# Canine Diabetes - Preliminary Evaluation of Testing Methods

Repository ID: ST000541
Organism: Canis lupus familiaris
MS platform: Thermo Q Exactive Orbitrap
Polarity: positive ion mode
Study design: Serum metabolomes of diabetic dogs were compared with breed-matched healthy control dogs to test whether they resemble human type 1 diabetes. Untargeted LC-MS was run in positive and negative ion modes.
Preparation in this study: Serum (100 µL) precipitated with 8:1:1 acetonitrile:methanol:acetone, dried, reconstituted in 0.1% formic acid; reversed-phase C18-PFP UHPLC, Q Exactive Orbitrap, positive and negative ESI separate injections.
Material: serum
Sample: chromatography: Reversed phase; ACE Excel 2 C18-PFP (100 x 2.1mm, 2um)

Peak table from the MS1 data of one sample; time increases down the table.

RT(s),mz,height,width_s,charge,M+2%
933,85.0760,8.5e5,1,-,-
933,89.5066,5.1e5,2,-,-
933,89.0081,4.6e5,3,-,-
934,91.0083,3.8e5,5,-,-
936,103.0864,5.2e5,1,-,-
936,113.0705,4.6e5,1,-,-
936,92.5031,3.5e5,2,-,-
936,97.0760,3.3e5,46,1,-
936,128.1180,2.9e5,3,-,-
936,87.0916,2.4e5,1,-,-
936,126.1025,2.1e5,1,-,-
936,140.0816,1.8e5,2,-,-
936,89.5066,4.8e5,2,-,-
936,110.0233,2.6e5,3,-,-
937,81.5204,2.4e5,4,-,-
937,89.0081,4.7e5,3,-,-
937,92.5031,3.3e5,1,-,-
937,110.9899,3.0e5,21,-,-
937,856.5835,1.7e5,33,-,-
937,74.0600,3.5e5,17,-,-
937,70.9910,1.8e5,2,-,-
938,92.5031,3.0e5,2,-,-
939,85.0760,9.3e5,2,1,-
939,92.5031,3.0e5,2,-,-
939,81.5204,1.9e5,1,-,-
939,519.1377,1.9e5,3,1,-
939,554.1748,8.2e5,3,1,38
939,559.1304,1.9e5,3,-,-
940,371.1001,3.0e5,3,1,21
940,81.5203,2.1e5,1,-,-
941,89.0081,4.9e5,2,-,-
941,113.0705,5.2e5,1,-,-
941,74.0600,3.0e5,2,-,-
941,89.5066,4.8e5,2,-,-
942,89.0081,4.5e5,2,-,-
942,91.0084,3.7e5,5,-,-
942,92.5031,3.1e5,4,-,-
942,81.5203,2.1e5,1,-,-
942,128.1180,2.4e5,1,-,-
942,126.1026,2.0e5,1,-,-
942,70.9909,1.9e5,1,-,-
943,81.5204,2.2e5,2,-,-
943,74.0600,3.1e5,2,-,-
943,126.1025,1.8e5,2,-,-
944,85.0760,1.3e6,1,-,-
944,103.0864,3.3e5,1,-,-
944,70.9910,1.7e5,2,-,-
945,70.9910,1.9e5,1,-,-
945,89.5066,5.0e5,2,-,-
945,89.0081,4.6e5,5,-,-
946,91.0082,3.9e5,1,-,-
946,270.2783,2.2e5,3,-,-
946,70.9910,1.9e5,2,-,-
946,140.0816,1.8e5,2,-,-
946,91.0082,3.2e5,1,-,-
947,367.1881,3.6e5,3,1,42
947,113.0705,4.9e5,1,-,-
947,103.0864,3.3e5,1,-,-
947,128.1182,3.2e5,1,-,-
947,81.5204,2.5e5,6,-,-
947,87.0916,2.0e5,2,-,-
948,91.0082,3.8e5,3,-,-
948,427.2442,3.4e5,2,1,-
948,127.1115,5.0e5,3,-,-
948,405.2624,3.2e5,2,1,-
948,422.2891,4.4e5,3,1,-
949,452.2391,2.6e5,37,-,-
950,89.5066,4.9e5,5,-,-
950,110.0233,2.7e5,62,-,-
950,284.9101,2.1e5,75,-,-
950,89.0081,4.6e5,1,-,-
950,108.0557,1.5e5,10,-,-
950,128.1181,3.5e5,2,-,-
950,126.1025,3.1e5,2,-,-
951,74.0600,3.5e5,6,-,-
951,400.3410,5.0e5,6,1,-
951,89.0080,4.1e5,1,-,-
951,70.9910,2.0e5,2,-,-
951,81.5204,2.2e5,1,-,-
951,91.0084,3.8e5,5,-,-
952,89.0080,4.5e5,2,-,-
952,110.0714,9.2e5,2,-,-
952,103.0864,5.9e5,1,-,-
952,128.1180,4.6e5,1,-,-
952,126.1024,4.0e5,1,-,-
952,111.0912,3.4e5,3,-,-
952,110.9888,3.4e5,8,-,-
952,140.0816,2.7e5,1,-,-
952,87.0916,2.6e5,1,-,-
952,128.0817,2.2e5,1,-,-
952,153.1133,1.9e5,1,-,-
952,112.0865,1.8e5,1,-,-
952,113.0705,6.0e5,1,-,-
952,74.0600,3.1e5,3,-,-
952,92.5031,3.5e5,3,-,-
953,81.5203,1.8e5,1,-,-
953,128.1180,3.7e5,1,-,-
953,126.1025,2.7e5,1,-,-
954,92.5031,3.1e5,3,-,-
955,830.5655,6.9e5,6,1,-
955,89.0081,4.2e5,2,-,-
955,90.9766,2.3e5,9,-,-
955,804.5497,1.1e6,5,1,-
955,370.3538,1.1e6,54,1,-
955,255.2311,3.4e5,3,-,-
955,87.0916,2.3e5,2,-,-
955,828.5497,2.2e5,3,1,-
955,103.0501,2.8e5,121,-,-
955,355.1753,1.6e5,3,-,-
955,112.0865,1.6e5,3,-,-
956,81.0447,2.9e5,8,-,-
956,89.5066,4.8e5,4,-,-
956,99.0552,4.5e5,3,-,-
956,103.0864,3.8e5,1,-,-
956,111.0507,3.4e5,122,-,-
957,113.0705,6.9e5,2,-,-
957,128.1180,4.4e5,2,-,-
957,140.0816,3.1e5,2,-,-
957,126.1025,3.0e5,3,-,-
957,81.5204,2.3e5,3,-,-
958,91.0083,3.5e5,4,-,-
958,361.1660,7.3e5,3,1,34
959,89.5066,4.8e5,2,-,-
959,89.0080,4.2e5,1,-,-
959,91.0083,3.5e5,3,-,-
960,89.0081,4.5e5,3,-,-
960,113.5181,4.0e5,98,-,-
960,100.5100,9.4e5,253,-,-
960,70.9910,2.1e5,5,-,-
960,89.5066,4.5e5,2,-,-
960,74.0600,3.4e5,17,-,-
961,315.2520,5.8e5,4,1,-
961,92.5031,3.4e5,7,-,-
961,337.2340,1.6e5,3,-,-
962,426.3565,1.0e6,6,-,-
962,91.0080,3.3e5,1,-,-
962,256.9151,1.8e5,14,-,-
963,81.5204,2.2e5,5,-,-
963,70.9910,2.3e5,6,-,-
963,269.2255,2.7e5,3,1,-
963,89.5066,5.0e5,4,-,-
963,427.3599,3.1e5,6,-,-
964,331.2832,1.6e5,3,-,-
964,255.6446,2.4e5,3,2,-
964,110.9892,3.0e5,2,-,-
965,419.7471,3.0e5,14,-,-
965,103.0864,5.9e5,1,-,-
965,128.1181,3.7e5,1,-,-
965,87.0916,2.9e5,1,-,-
965,128.0818,1.6e5,4,-,-
965,101.0344,1.5e5,1,-,-
965,389.2672,2.0e5,3,1,-
965,81.0447,3.0e5,6,-,-
966,89.5066,4.8e5,3,-,-
966,126.1025,2.8e5,3,-,-
966,112.0865,1.5e5,5,-,-
966,140.0816,2.3e5,4,-,-
967,91.0083,3.8e5,3,-,-
967,92.5031,3.3e5,5,-,-
967,432.7547,1.7e5,13,-,-
968,91.0083,3.5e5,2,-,-
968,127.1115,5.4e5,3,-,-
968,81.5203,2.1e5,3,-,-
969,113.0704,5.2e5,1,-,-
969,128.1181,2.4e5,2,-,-
969,140.0815,2.2e5,1,-,-
969,91.0083,3.8e5,4,-,-
969,81.0447,3.6e5,5,-,-
969,126.1024,2.3e5,2,-,-
969,89.5066,4.1e5,2,-,-
969,70.9909,2.0e5,2,-,-
971,89.0080,3.5e5,1,-,-
971,81.5203,2.0e5,3,-,-
971,128.1180,3.5e5,1,-,-
971,89.0080,3.7e5,1,-,-
972,85.0759,1.1e6,1,-,-
972,126.1025,2.8e5,1,-,-
972,281.2466,1.1e6,3,1,-
972,338.1694,7.3e5,4,-,-
972,263.2361,4.1e5,3,1,-
972,838.6286,1.7e5,110,-,-
973,830.5644,1.2e6,4,1,-
973,828.5495,8.4e5,4,1,-
973,832.5796,5.2e5,7,1,-
973,834.5972,4.1e5,67,1,-
973,802.5340,2.9e5,3,1,-
973,87.0916,2.5e5,2,-,-
973,81.5203,2.0e5,2,-,-
973,732.5512,1.9e5,94,1,-
973,140.0679,3.8e5,5,1,-
973,70.9910,1.9e5,5,-,-
973,91.0082,3.7e5,1,-,-
973,92.5031,3.0e5,4,-,-
973,103.0864,2.4e5,1,-,-
973,140.0816,2.0e5,2,-,-
973,811.6006,5.3e5,130,-,-
973,836.6127,2.4e5,120,1,-
973,81.5203,2.1e5,1,-,-
973,111.0538,1.8e5,2,-,-
974,89.5066,4.4e5,5,-,-
